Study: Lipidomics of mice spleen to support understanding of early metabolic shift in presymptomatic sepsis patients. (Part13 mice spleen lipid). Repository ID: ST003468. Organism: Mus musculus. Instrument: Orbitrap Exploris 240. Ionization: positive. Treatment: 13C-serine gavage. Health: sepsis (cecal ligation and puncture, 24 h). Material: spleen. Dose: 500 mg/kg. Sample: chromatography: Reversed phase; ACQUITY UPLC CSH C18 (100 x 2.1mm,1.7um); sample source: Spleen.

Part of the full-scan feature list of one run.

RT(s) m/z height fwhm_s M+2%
481 819.210 6.0e5 5 -
482 927.391 3.6e6 5 -
482 965.297 3.3e6 10 -
482 266.999 1.0e6 5 -
482 1166.135 9.9e5 6 -
482 270.976 8.3e5 3 -
482 933.215 7.1e5 5 -
483 429.089 2.7e6 8 -
483 285.010 2.4e6 8 -
483 231.071 1.7e6 9 -
483 971.313 1.4e6 8 -
483 231.321 1.3e6 8 -
483 231.064 1.1e6 9 -
483 231.820 8.5e5 9 -
483 1165.137 8.0e5 8 -
483 372.102 7.5e5 7 -
483 344.976 7.3e5 6 -
483 747.171 7.0e5 8 -
483 297.083 6.1e5 10 -
483 299.062 4.4e6 7 -
483 951.282 3.3e6 9 -
483 268.978 3.1e6 8 -
483 653.125 2.3e6 10 -
483 225.043 2.3e6 6 -
483 361.025 1.5e6 6 -
483 655.122 1.4e6 9 -
483 231.571 1.3e6 7 -
483 950.283 1.1e6 8 -
483 906.313 1.1e6 7 -
483 975.281 1.1e6 8 103
483 223.064 1.1e6 8 -
483 554.175 8.8e5 7 -
483 227.450 7.3e5 9 -
483 231.442 5.9e5 9 -
484 816.213 3.8e6 10 51
484 203.086 3.4e6 8 -
484 356.070 2.2e6 7 -
484 939.287 2.1e6 10 -
484 360.029 2.0e6 7 -
484 932.215 1.3e6 5 -
484 909.247 1.3e6 8 -
484 950.198 1.1e6 7 -
484 231.314 9.7e5 8 -
484 892.293 8.8e5 9 -
484 628.194 7.4e5 9 -
485 970.321 3.1e6 10 -
485 834.224 2.7e6 10 37
485 371.101 2.5e6 8 -
485 833.224 2.5e6 8 -
485 878.282 2.2e6 9 -
485 357.067 1.5e6 8 -
485 445.120 1.3e6 8 -
485 227.022 1.0e6 9 -
485 281.051 9.7e5 8 -
485 415.037 9.3e5 10 -
485 987.328 9.1e5 5 -
485 519.138 6.7e5 10 -
485 654.125 1.6e6 8 -
485 231.563 7.8e5 4 -
486 907.314 1.0e6 4 -
487 912.219 5.5e5 6 -
487 906.607 1.3e6 6 -
488 796.584 2.6e6 9 -
488 839.627 8.1e5 5 -
488 702.213 6.6e5 10 -
488 810.501 4.4e5 7 -
489 788.517 1.3e6 9 -
489 850.561 3.8e5 7 -
489 769.548 1.4e6 10 -
489 791.571 5.9e5 8 -
490 775.595 2.1e6 10 15
490 879.243 1.0e6 8 -
490 692.559 3.4e6 9 -
490 744.260 5.1e5 5 -
490 704.213 3.8e5 12 -
491 866.246 8.5e5 9 70
491 878.242 7.0e5 7 -
491 389.397 4.2e5 59 -
492 745.152 1.5e6 6 65
492 733.557 4.0e5 18 -
492 893.254 3.9e5 4 -
493 832.582 1.5e6 10 -
493 1164.138 1.5e6 9 -
493 762.200 5.2e5 7 -
493 526.432 3.9e5 12 -
494 840.588 9.7e5 10 -
494 738.505 6.4e5 10 -
494 1194.166 4.6e5 7 -
494 1193.167 3.7e5 9 -
495 792.553 2.1e6 8 15
495 1220.199 8.0e5 9 -
495 988.215 4.1e5 16 -
495 647.458 3.5e5 6 -
496 806.567 3.3e6 10 -
496 821.617 1.2e6 14 -
496 1167.135 1.2e6 8 41
496 822.540 9.4e5 10 27
496 804.531 5.7e5 10 -
496 830.566 4.0e5 8 -
496 788.557 1.9e6 8 -
496 1192.166 3.5e5 6 -
497 741.195 3.3e6 8 60
497 781.187 4.2e5 8 59
498 770.510 2.7e6 9 13
498 1105.171 1.3e6 9 56
498 787.480 4.8e5 8 -
498 745.193 4.7e5 7 -
498 854.461 4.3e5 11 -
498 804.264 2.1e6 10 67
498 818.278 1.4e6 9 62
498 1104.171 1.1e6 10 -
498 1496.049 5.6e5 7 38
498 1161.232 5.1e5 8 60
499 832.295 6.2e5 7 52
499 822.617 5.0e5 10 -
499 781.230 4.8e5 7 -
499 821.278 4.6e5 12 -
499 797.161 4.3e5 10 -
499 1160.232 3.9e5 8 -
500 786.479 8.2e5 8 -
500 986.219 5.4e5 15 -
500 798.163 3.6e5 8 -
500 910.218 2.4e6 8 76
500 792.494 6.0e5 9 -
501 860.616 1.1e6 11 -
501 546.486 5.9e5 7 -
502 700.234 4.3e6 8 44
502 968.257 8.2e5 10 94
502 524.504 7.5e5 8 -
502 966.286 6.0e5 5 -
502 506.493 5.9e5 7 -
503 793.594 1.9e6 14 -
504 940.229 5.8e5 8 83
504 864.230 3.6e5 13 -
506 836.198 8.3e5 11 65
507 778.538 8.6e5 9 -
507 838.559 1.4e6 10 20
508 638.270 3.5e6 8 37
509 792.553 2.2e6 9 20
509 814.560 3.6e6 10 17
509 764.520 6.8e5 10 -
509 702.212 3.7e5 7 -
511 1044.204 4.2e5 9 95
513 796.528 6.5e5 12 19
513 844.622 5.5e5 10 -
513 852.251 6.0e5 9 -
515 596.169 3.0e6 8 43
516 822.600 1.2e6 15 -
518 724.528 7.4e5 10 -
519 823.603 6.6e5 16 -
519 779.614 4.8e5 9 16
519 768.497 3.8e5 9 -
521 790.572 1.8e6 11 -
521 742.575 1.8e6 10 -
521 1011.217 2.1e6 8 59
521 1010.216 2.0e6 9 -
521 997.201 1.2e6 8 52
521 996.201 1.2e6 9 -
521 975.083 5.3e5 8 92
522 983.186 2.3e6 8 48
522 982.185 2.3e6 9 -
522 852.230 1.0e6 11 -
522 703.236 5.9e5 13 -
523 750.543 2.6e6 10 16
523 880.261 5.8e5 10 68
523 728.266 3.7e5 13 54
523 700.235 3.1e6 15 46
523 910.218 1.3e6 12 75
523 875.182 8.3e5 8 76
523 1074.288 6.1e5 9 91
523 938.248 4.3e5 11 90
524 853.231 8.4e5 11 40
529 711.566 4.8e5 9 -
529 761.201 4.7e5 11 -
529 878.559 4.3e5 9 -
530 932.622 6.9e5 9 -
530 794.529 4.7e5 13 -
530 762.201 4.1e5 8 27
531 768.552 1.2e6 9 -
531 760.200 7.4e5 9 -
531 1148.304 3.9e5 11 -
532 766.538 1.9e6 10 -
533 933.625 4.1e5 10 -
533 742.538 2.2e6 11 -
535 797.616 3.7e6 15 -
535 800.559 1.1e6 10 17
535 777.562 1.1e6 11 -
535 913.201 3.8e5 9 -
535 912.200 3.5e5 5 -
536 1165.229 6.4e5 9 -
536 1146.215 5.0e5 10 -
536 914.197 3.9e5 8 -
537 1162.232 2.6e6 11 -
537 1160.232 2.3e6 10 -
537 1110.169 6.2e5 9 -
537 371.240 6.1e5 13 -
537 615.462 3.9e5 9 -
537 762.477 1.6e6 10 -
538 1133.202 1.4e6 9 41
538 1132.201 1.2e6 11 -
538 1448.048 3.9e6 7 49
538 886.632 2.8e6 9 20
538 1161.233 2.6e6 11 -
538 1163.232 1.7e6 11 -
538 848.557 9.8e5 9 -
538 830.462 6.2e5 10 -
538 1470.026 4.7e5 9 -
538 853.251 3.8e5 9 -
539 832.585 3.2e6 8 -
539 842.604 5.5e5 8 -
539 1149.216 3.9e5 10 -
540 798.599 2.5e6 14 -
540 743.501 6.3e5 6 -
540 706.574 4.1e5 7 -
540 767.578 1.0e6 11 -
540 768.495 6.5e5 10 -
541 808.479 6.2e5 9 -
542 1455.126 3.6e5 6 -
542 856.583 3.0e6 9 19
542 766.573 2.1e6 12 -
542 753.587 2.1e6 8 15
542 955.282 1.7e6 6 55
542 982.312 1.5e6 7 81
542 954.282 1.5e6 7 -
542 1101.267 7.6e5 8 62
542 1072.235 5.4e5 4 -
542 956.150 3.5e5 7 -
543 895.208 1.0e6 8 -
543 1100.268 6.4e5 10 -
543 873.561 4.6e5 8 -
543 800.607 4.1e5 11 -
544 891.212 4.2e6 8 66
544 909.227 8.9e5 7 -
544 1474.064 8.2e5 7 50
544 968.294 6.8e5 6 68
544 536.201 3.8e5 8 -
544 1045.203 3.4e6 13 -
544 714.250 2.9e6 7 44
544 801.160 7.2e5 7 -
544 1480.063 6.1e5 3 -
544 806.567 4.8e5 8 -
545 910.219 1.3e6 9 58
545 872.556 8.1e5 9 -
545 802.161 6.7e5 7 -
545 762.593 5.1e5 5 -
546 1046.204 3.5e6 14 -
546 1458.088 2.7e6 7 49
546 769.553 1.5e6 11 -
546 1478.150 6.4e5 9 -
546 954.153 4.5e5 7 -
547 754.540 4.5e6 9 -
547 387.263 6.5e5 10 -
547 1489.110 5.9e5 10 -
547 1075.290 3.7e5 6 -
548 735.461 1.3e6 10 -
548 1491.117 1.2e6 7 -
548 1121.331 1.2e6 9 -
548 1129.316 1.1e6 8 -
548 1044.204 3.4e6 14 -
548 753.549 2.6e6 10 -
548 792.554 2.0e6 9 -
548 818.524 1.8e6 11 -
548 203.086 1.4e6 13 -
548 746.563 1.3e6 8 -
548 1479.123 1.2e6 6 57
548 775.531 5.9e5 10 -
548 1131.324 5.4e5 5 -
548 1161.817 4.5e5 5 -
548 913.220 4.2e5 9 -
549 860.615 3.4e6 10 -
549 386.762 1.4e6 8 -
549 1154.318 6.9e5 5 -
550 1484.104 4.6e6 9 52
550 1112.338 1.8e6 7 -
550 761.533 9.9e5 7 -
550 1123.332 9.1e5 8 -
550 886.513 7.0e5 10 -
550 1185.309 6.5e5 8 -
550 918.523 5.3e5 11 -
550 768.552 2.8e6 11 -
550 807.660 1.6e6 9 -
550 1479.622 1.5e6 8 -
550 1490.112 1.4e6 9 -
550 1146.328 1.2e6 10 -
550 1120.323 1.0e6 8 -
550 787.539 8.0e5 7 -
550 1121.832 6.5e5 4 -
551 1128.312 7.3e5 10 -
551 893.541 6.4e5 13 -
552 745.558 2.1e6 10 -
552 1147.830 7.5e5 10 -
552 747.062 7.2e5 9 -
552 757.052 2.0e6 9 -
552 1147.333 1.4e6 9 -
552 824.542 1.2e6 13 -
552 823.635 9.3e5 13 -
552 819.523 8.8e5 11 -
552 773.617 8.7e5 9 -
552 203.081 7.9e5 13 -
552 890.529 5.7e5 13 -
552 788.496 4.6e5 8 -
553 762.543 9.9e5 8 -
553 841.527 8.1e5 14 -
554 596.244 8.2e5 9 -
554 780.556 7.8e5 9 -
554 792.589 1.6e6 9 -
554 490.425 1.1e6 8 -
554 473.400 5.0e5 9 -
554 546.488 4.5e5 7 -
554 526.432 4.0e5 8 -
555 595.246 1.3e6 8 -
555 862.554 4.8e5 6 -
556 858.601 6.0e5 13 -
556 518.457 3.8e5 5 -
556 594.243 1.8e6 9 -
556 950.247 4.0e5 4 79
557 894.184 1.1e6 9 -
557 1494.149 5.8e5 13 -
557 563.466 4.6e5 7 -
558 1215.745 6.7e5 8 49
559 593.450 3.9e5 7 -
560 1194.818 1.5e6 9 38
560 1223.852 3.9e5 4 -
560 820.203 4.8e5 7 69
561 770.062 4.7e5 12 -
562 1495.151 5.2e5 18 -
564 760.238 1.9e6 10 50
564 850.556 1.3e6 14 -
564 762.521 3.7e5 5 -
564 868.546 3.6e5 7 -
565 726.543 3.5e6 12 18
565 799.545 3.0e6 12 17
565 706.574 2.9e6 9 15
565 772.074 1.5e6 10 -
565 779.559 1.4e6 10 -
565 760.513 3.0e6 10 -
565 834.219 2.2e6 8 73
565 783.066 1.3e6 10 -
565 1185.857 1.1e6 11 -
565 916.548 8.9e5 11 -
565 1152.366 8.4e5 9 -
565 772.578 6.5e5 10 -
565 818.640 5.0e5 14 -
565 913.528 4.2e5 10 -
565 918.547 3.5e5 12 -
566 399.770 1.1e6 12 -
566 919.558 6.8e5 12 -
566 1152.869 4.0e5 8 -
567 852.249 9.7e5 43 -
567 1159.349 6.6e5 10 -
567 732.549 5.2e5 12 -
567 1460.106 5.0e5 6 -
567 984.241 4.0e5 10 -
567 977.514 3.9e5 6 -
567 757.621 2.2e6 9 16
567 944.539 8.0e5 14 -
567 1151.364 7.2e5 10 -
567 1162.861 4.6e5 9 -
567 682.543 4.2e5 7 -
568 1105.170 2.8e6 10 60
568 844.536 1.7e6 14 -
568 780.062 1.3e6 11 -
568 912.526 6.2e5 15 -
568 867.542 5.9e5 13 -
568 917.551 5.5e5 12 -
568 986.235 4.5e5 11 -
568 1201.824 4.1e5 5 -
569 1104.171 2.4e6 10 -
569 761.517 1.5e6 12 -
569 798.599 1.2e6 8 -
569 771.572 1.1e6 10 -
569 1159.850 1.0e6 6 -
569 834.679 5.8e5 13 -
569 1224.330 5.3e5 5 -
569 1163.234 5.1e5 8 -
569 813.551 5.0e5 12 -
569 908.242 4.6e5 9 -
569 1187.355 3.9e5 5 -
569 815.560 3.9e5 11 -
569 760.675 4.3e6 13 -
569 761.661 1.7e6 12 -
569 1108.167 1.1e6 11 -
569 851.557 8.3e5 12 -
569 730.539 7.8e5 8 -
569 760.727 7.6e5 12 -
569 1185.354 6.6e5 10 -
569 804.160 6.0e5 11 -
569 1075.290 5.0e5 8 -
569 1133.204 3.8e5 5 -
570 861.331 1.4e6 8 -
570 845.539 8.0e5 15 -
570 819.635 7.7e5 13 -
570 859.305 5.1e5 10 -
570 880.534 4.7e5 13 -
570 851.308 4.4e5 8 -
571 818.200 1.1e6 8 -
571 839.210 7.4e5 10 -
571 840.527 6.1e5 14 -
571 845.291 4.8e5 9 -
571 814.555 4.2e5 12 -
